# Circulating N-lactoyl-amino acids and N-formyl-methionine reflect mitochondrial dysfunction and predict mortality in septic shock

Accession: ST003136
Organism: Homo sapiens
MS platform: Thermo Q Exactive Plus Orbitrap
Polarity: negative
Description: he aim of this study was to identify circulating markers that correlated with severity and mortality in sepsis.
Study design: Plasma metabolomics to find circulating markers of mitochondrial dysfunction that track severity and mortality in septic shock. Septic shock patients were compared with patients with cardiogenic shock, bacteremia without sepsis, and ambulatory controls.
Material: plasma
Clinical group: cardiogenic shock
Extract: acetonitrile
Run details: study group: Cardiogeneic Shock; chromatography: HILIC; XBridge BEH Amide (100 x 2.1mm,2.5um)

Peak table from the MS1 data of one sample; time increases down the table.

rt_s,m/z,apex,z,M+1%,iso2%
128,224.963,7.8e4,-,-,-
128,161.009,7.8e4,-,-,-
128,78.917,7.4e4,-,-,-
128,214.018,7.2e4,-,-,-
128,147.066,5.6e4,-,-,-
128,602.286,5.6e4,-,-,-
128,169.850,5.0e4,-,-,-
128,228.954,4.7e4,-,-,-
128,508.340,3.7e4,-,-,-
128,220.767,3.6e4,-,-,-
128,604.015,3.5e4,-,-,-
128,120.909,3.4e4,-,-,-
129,562.970,1.8e5,1,27,47
129,477.149,1.4e5,1,24,103
129,411.056,7.8e4,-,-,-
129,604.281,7.3e4,-,-,-
129,600.247,6.9e4,-,-,-
129,222.765,6.5e4,-,-,-
129,160.843,5.6e4,-,-,-
129,176.850,4.5e4,-,-,-
129,124.052,3.9e4,-,-,-
129,121.033,3.9e4,-,-,-
129,117.046,3.3e4,-,-,-
130,574.252,2.7e5,1,22,96
130,560.972,1.4e5,-,-,-
130,179.844,1.0e5,-,-,-
130,413.054,8.6e4,-,-,-
130,598.252,8.2e4,-,-,-
130,567.255,5.2e4,-,-,-
130,569.252,4.7e4,-,-,-
130,178.848,4.5e4,-,-,-
130,226.956,4.5e4,-,-,-
130,861.550,4.4e4,-,-,-
130,118.911,3.4e4,-,-,-
130,833.519,3.4e4,-,-,-
130,301.683,3.3e4,-,-,-
131,100.004,5.0e5,-,-,-
131,604.362,8.2e4,-,-,-
131,606.012,6.5e4,-,-,-
131,224.763,5.0e4,-,-,-
131,300.200,4.4e4,-,-,-
131,151.045,3.7e4,-,-,-
131,207.051,3.6e4,-,-,-
131,303.099,3.3e4,-,-,-
131,151.059,3.1e4,-,-,-
132,230.978,4.2e5,1,7,99
132,257.078,5.9e4,-,-,-
132,440.135,3.2e4,-,-,-
132,323.007,3.1e4,-,-,-
134,524.089,2.2e5,-,-,-
134,197.057,1.4e5,-,-,-
135,580.363,8.3e5,1,32,-
135,273.972,5.1e5,1,8,93
135,602.347,3.7e5,1,34,-
135,526.085,1.4e5,1,30,15
135,255.621,1.3e5,2,24,-
135,194.057,9.1e4,-,-,-
135,584.357,8.8e4,1,27,-
135,504.309,6.5e4,-,-,-
135,273.088,5.2e4,-,-,-
135,553.335,5.1e4,-,-,-
135,203.033,4.7e4,-,-,-
135,253.083,3.5e4,-,-,-
135,662.312,3.4e4,-,-,-
136,449.255,7.0e5,1,28,5
136,111.020,4.6e5,-,-,-
136,561.331,2.8e5,1,30,-
136,538.335,2.7e5,-,-,-
136,565.363,2.7e5,1,25,-
136,510.253,1.8e5,-,-,-
136,563.347,1.4e5,1,27,-
136,319.005,1.0e5,-,-,-
136,91.056,1.0e5,-,-,-
136,115.015,6.9e4,-,-,-
136,585.331,6.5e4,-,-,-
136,140.986,6.3e4,-,-,-
136,600.331,4.5e4,-,-,-
136,484.075,4.2e4,-,-,-
136,318.017,4.1e4,-,-,-
136,605.367,3.6e4,-,-,-
136,121.074,3.3e4,-,-,-
136,656.273,3.2e4,-,-,-
136,535.315,3.1e4,-,-,-
137,124.040,3.6e5,-,-,-
137,136.892,1.3e5,-,-,-
137,321.002,9.6e4,-,-,-
137,187.028,7.6e4,-,-,-
137,135.895,4.9e4,-,-,-
137,113.061,3.7e4,-,-,-
137,161.028,3.6e4,-,-,-
137,179.046,3.6e4,-,-,-
137,106.047,3.4e4,-,-,-
138,134.895,3.7e5,-,-,-
138,135.045,1.6e5,-,-,-
138,106.044,1.1e5,-,-,-
138,218.046,6.9e4,-,-,-
138,198.114,6.7e4,-,-,-
138,151.059,5.9e4,-,-,-
138,139.051,5.5e4,-,-,-
138,482.078,5.4e4,-,-,-
